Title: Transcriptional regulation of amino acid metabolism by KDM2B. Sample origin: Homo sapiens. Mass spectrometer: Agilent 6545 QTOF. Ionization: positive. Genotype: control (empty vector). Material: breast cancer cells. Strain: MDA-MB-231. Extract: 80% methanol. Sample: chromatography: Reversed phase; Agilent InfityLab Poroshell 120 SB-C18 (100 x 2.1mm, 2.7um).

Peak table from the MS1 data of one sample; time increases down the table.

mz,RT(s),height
619.459,1086,5.5e5
377.324,1086,4.0e5
606.336,1086,3.4e5
972.699,1086,3.3e5
384.337,1086,3.2e5
604.550,1086,2.6e5
614.429,1087,9.8e5
943.870,1087,9.3e5
515.468,1087,7.7e5
599.524,1087,6.3e5
154.057,1087,6.3e5
568.347,1087,6.1e5
340.339,1087,6.1e5
981.798,1087,5.4e5
775.252,1087,3.3e5
415.359,1088,7.9e5
568.499,1088,7.3e5
199.045,1088,7.1e5
173.099,1088,6.0e5
998.806,1088,5.8e5
397.385,1088,4.0e5
216.195,1088,3.8e5
355.338,1088,3.0e5
211.180,1088,2.9e5
232.190,1088,2.3e5
526.489,1088,8.4e5
505.409,1088,6.8e5
708.510,1088,6.8e5
529.320,1088,6.6e5
544.464,1088,6.1e5
658.524,1088,4.1e5
687.433,1088,3.2e5
581.462,1088,3.2e5
519.425,1089,9.6e5
822.796,1089,6.6e5
389.371,1089,6.5e5
459.301,1089,4.9e5
501.451,1089,3.8e5
669.535,1089,3.6e5
853.821,1089,3.2e5
432.449,1090,1.0e6
610.415,1090,6.9e5
980.794,1090,6.4e5
487.434,1090,4.6e5
348.300,1090,4.3e5
133.960,1090,3.5e5
138.062,1090,3.1e5
646.360,1090,2.6e5
201.006,1090,2.4e5
707.603,1090,5.7e5
534.471,1090,4.8e5
368.388,1090,3.6e5
681.550,1090,2.9e5
253.288,1090,2.6e5
101.096,1091,1.3e6
121.068,1091,1.1e6
346.320,1091,4.8e5
541.336,1091,2.7e5
412.250,1092,7.7e5
704.584,1092,7.0e5
593.389,1092,5.1e5
836.775,1092,4.5e5
166.097,1092,3.6e5
185.164,1092,2.6e5
327.307,1092,2.2e5
191.154,1093,4.3e5
485.456,1093,3.9e5
371.224,1093,9.1e5
339.345,1093,8.5e5
373.376,1093,7.6e5
679.676,1093,6.6e5
607.405,1093,6.4e5
677.538,1093,4.9e5
141.039,1093,4.7e5
611.417,1093,4.5e5
861.611,1093,3.0e5
344.305,1093,2.4e5
511.419,1094,1.3e6
425.380,1094,1.1e6
520.457,1094,7.4e5
809.819,1094,7.3e5
586.510,1094,7.0e5
580.458,1094,5.8e5
487.472,1094,5.5e5
708.596,1094,4.6e5
763.716,1094,4.1e5
687.558,1094,3.6e5
94.036,1094,3.5e5
680.479,1095,5.7e5
337.222,1095,4.8e5
608.455,1095,3.9e5
907.701,1095,3.7e5
925.804,1095,3.6e5
200.164,1095,3.2e5
404.363,1095,2.8e5
664.455,1095,1.0e6
393.339,1095,3.9e5
575.538,1095,3.8e5
498.469,1095,3.5e5
169.085,1095,2.6e5
86.953,1095,1.9e5
331.302,1096,1.0e6
560.350,1096,4.9e5
141.057,1096,4.1e5
229.199,1096,3.5e5
85.100,1096,3.0e5
95.034,1096,2.3e5
214.089,1096,2.3e5
589.361,1097,3.7e5
132.047,1097,3.6e5
709.598,1097,2.9e5
108.052,1097,1.9e5
339.336,1097,9.4e5
432.438,1097,6.9e5
962.632,1097,6.1e5
525.325,1097,5.6e5
340.338,1097,5.0e5
628.468,1097,5.0e5
954.710,1097,4.0e5
330.325,1097,2.9e5
317.304,1098,5.2e5
258.279,1098,3.1e5
297.278,1098,2.0e5
136.112,1099,1.0e6
120.979,1099,8.0e5
608.407,1099,3.6e5
687.434,1099,3.4e5
265.252,1099,2.2e5
469.443,1099,3.3e5
185.084,1099,3.1e5
457.442,1100,3.9e5
138.062,1100,2.7e5
1095.721,1100,2.6e5
614.570,1100,2.4e5
115.075,1100,2.0e5
525.488,1101,1.5e6
456.431,1101,1.3e6
173.028,1101,4.8e5
642.481,1101,3.5e5
355.319,1101,3.0e5
1081.703,1101,2.8e5
526.326,1101,2.5e5
972.702,1101,2.1e5
591.318,1101,9.2e5
511.348,1101,6.6e5
354.325,1101,5.4e5
373.366,1101,4.9e5
97.731,1101,3.6e5
592.513,1101,3.5e5
677.538,1101,2.6e5
496.421,1101,2.2e5
567.445,1102,1.0e6
389.361,1102,4.8e5
736.540,1102,3.6e5
466.443,1102,3.5e5
348.300,1102,3.1e5
214.180,1102,2.5e5
181.170,1102,2.5e5
232.190,1102,2.0e5
290.159,1102,1.9e5
97.065,1103,3.2e5
308.294,1103,3.1e5
393.339,1103,2.6e5
468.458,1103,2.2e5
432.450,1103,7.5e5
154.061,1103,4.5e5
201.006,1103,3.4e5
396.364,1103,3.1e5
132.102,1103,3.0e5
581.460,1103,2.9e5
870.812,1103,2.8e5
605.333,1104,8.2e5
609.365,1104,6.9e5
625.346,1104,5.9e5
575.345,1104,5.8e5
1018.709,1104,3.5e5
404.362,1104,3.0e5
325.310,1104,2.1e5
637.360,1105,1.3e6
464.372,1105,1.2e6
559.346,1105,1.0e6
633.387,1105,4.1e5
1082.707,1105,2.6e5
618.366,1105,2.3e5
420.319,1105,1.5e6
89.116,1105,6.3e5
484.456,1105,4.1e5
397.384,1105,3.4e5
200.164,1105,2.5e5
561.346,1105,2.2e5
150.127,1105,2.1e5
432.438,1106,4.7e5
127.073,1106,4.4e5
180.109,1106,2.2e5
521.386,1106,1.9e5
624.348,1107,1.3e6
632.389,1107,1.0e6
467.408,1107,8.2e5
492.404,1107,4.2e5
216.149,1107,3.9e5
134.996,1107,3.1e5
576.349,1107,3.0e5
111.011,1107,2.7e5
555.921,1107,2.7e5
478.389,1107,2.7e5
256.226,1107,3.3e5
213.184,1107,3.1e5
592.493,1107,3.1e5
842.850,1107,3.0e5
451.394,1107,2.9e5
230.174,1107,2.6e5
610.415,1108,4.0e5
354.325,1108,3.1e5
374.326,1108,2.5e5
659.270,1109,7.6e5
205.161,1109,2.9e5
737.285,1109,2.4e5
253.288,1109,1.9e5
723.270,1110,7.2e5
179.978,1110,1.9e5
526.326,1110,1.8e5
396.407,1111,4.4e5
200.200,1111,2.8e5
533.460,1111,2.6e5
592.438,1111,2.1e5
590.534,1111,1.7e5
150.128,1112,2.0e5
198.185,1112,1.8e5
457.442,1112,1.7e5
373.366,1112,3.2e5
471.403,1112,3.0e5
211.180,1113,2.9e5
545.368,1113,2.2e5
111.080,1113,2.2e5
219.047,1114,3.6e5
340.340,1114,2.6e5
170.978,1114,2.0e5
453.393,1114,4.4e5
518.457,1115,5.3e5
84.960,1115,5.0e5
121.987,1115,3.7e5
475.454,1115,2.3e5
439.432,1115,2.3e5
592.495,1115,2.1e5
104.076,1116,4.0e5
468.409,1116,3.0e5
517.461,1116,3.0e5
313.143,1116,2.1e5
158.012,1117,1.3e6
83.061,1117,3.6e5
230.889,1117,2.9e5
213.159,1117,1.7e5
200.164,1117,1.7e5
284.914,1118,2.7e5
952.867,1118,1.9e5
317.304,1118,1.7e5
190.038,1118,2.4e5
190.180,1118,1.9e5
362.838,1119,6.8e5
125.985,1119,4.7e5
103.007,1119,4.7e5
235.169,1119,3.6e5
176.143,1119,2.3e5
292.946,1119,1.9e5
236.074,1120,6.1e5
135.033,1120,5.9e5
94.065,1120,4.5e5
280.887,1120,3.3e5
210.006,1120,2.1e5
432.438,1120,2.1e5
239.127,1120,2.0e5
91.056,1120,4.7e5
337.910,1120,3.0e5
271.916,1120,2.6e5
305.935,1120,1.8e5
167.982,1120,1.8e5
133.079,1121,1.4e6
199.011,1121,7.2e5
174.127,1121,6.5e5
208.011,1121,4.1e5
510.764,1121,3.7e5
347.332,1121,3.3e5
304.248,1121,3.0e5
532.473,1121,2.1e5
508.769,1121,2.1e5
155.106,1121,2.0e5
183.975,1121,2.0e5
143.106,1121,1.7e5
120.979,1122,9.6e5
150.015,1122,4.9e5
108.081,1122,4.4e5
132.102,1122,4.3e5
425.417,1122,3.1e5
303.942,1122,2.8e5
394.866,1122,2.8e5
169.122,1122,2.7e5
279.158,1122,2.6e5
396.407,1122,2.2e5
183.101,1122,1.7e5
260.920,1123,1.9e5
168.980,1124,9.2e5
327.007,1124,3.1e5
140.952,1124,2.5e5
153.138,1124,3.7e5
346.875,1124,3.0e5
365.835,1124,2.9e5
253.179,1124,2.8e5
178.122,1124,2.2e5
129.980,1125,5.3e5
200.945,1125,3.7e5
223.180,1125,3.5e5
309.917,1125,3.0e5
188.978,1125,2.5e5
113.060,1125,2.0e5
276.893,1126,1.3e6
195.015,1126,6.2e5
317.919,1126,3.8e5
329.004,1126,3.2e5
112.112,1126,2.2e5
225.005,1126,2.1e5
286.882,1126,2.1e5
178.999,1127,1.3e6
160.953,1127,9.1e5
139.963,1127,7.3e5
235.180,1127,6.6e5
201.979,1127,4.1e5
200.200,1127,2.0e5
177.980,1127,9.4e5
410.838,1127,7.9e5
176.974,1127,7.6e5
408.845,1127,7.4e5
338.907,1127,6.4e5
376.817,1127,4.2e5
264.909,1127,2.8e5
314.910,1127,2.7e5
522.748,1127,1.9e5
298.890,1127,1.9e5
125.107,1127,1.8e5
117.102,1128,3.4e5
163.133,1128,3.3e5
169.085,1128,2.0e5
88.969,1129,5.8e5
199.169,1129,3.6e5
141.050,1129,3.5e5
86.953,1129,5.0e5
277.891,1129,2.3e5
320.917,1129,2.2e5
100.932,1130,5.8e5
126.981,1130,5.0e5
322.904,1130,1.9e5
296.898,1131,1.3e6
146.974,1131,9.7e5
524.743,1131,4.3e5
131.961,1131,3.6e5
282.919,1131,3.2e5
190.984,1131,3.0e5
188.175,1131,1.7e5
300.885,1131,1.4e6
186.981,1131,8.2e5
318.908,1131,4.8e5
268.859,1131,2.6e5
496.747,1131,2.4e5
400.809,1131,2.2e5
137.980,1131,1.9e5
192.008,1132,1.3e6
156.952,1132,8.3e5
198.014,1132,4.4e5
464.721,1132,3.5e5
368.784,1132,3.0e5
285.892,1132,2.8e5
323.959,1132,2.6e5
246.861,1133,8.6e5
279.890,1133,5.7e5
253.179,1133,1.9e5
128.980,1133,3.4e5
224.034,1133,2.4e5
162.006,1133,2.0e5
199.180,1134,3.1e5
305.899,1134,1.7e5
216.955,1135,7.0e5
98.097,1135,4.4e5
262.227,1135,2.1e5
249.195,1136,7.5e5
135.982,1136,4.4e5
258.196,1136,3.2e5
330.859,1136,2.4e5
144.982,1137,6.3e5
199.169,1137,3.1e5
254.953,1137,2.9e5
207.185,1137,2.7e5
103.007,1137,2.4e5
202.191,1137,2.0e5
208.180,1138,3.1e5
379.814,1138,2.2e5
238.227,1138,1.9e5
272.212,1139,2.4e5
245.201,1139,2.2e5
257.201,1139,1.8e5
247.180,1139,1.7e5
219.185,1139,8.2e5
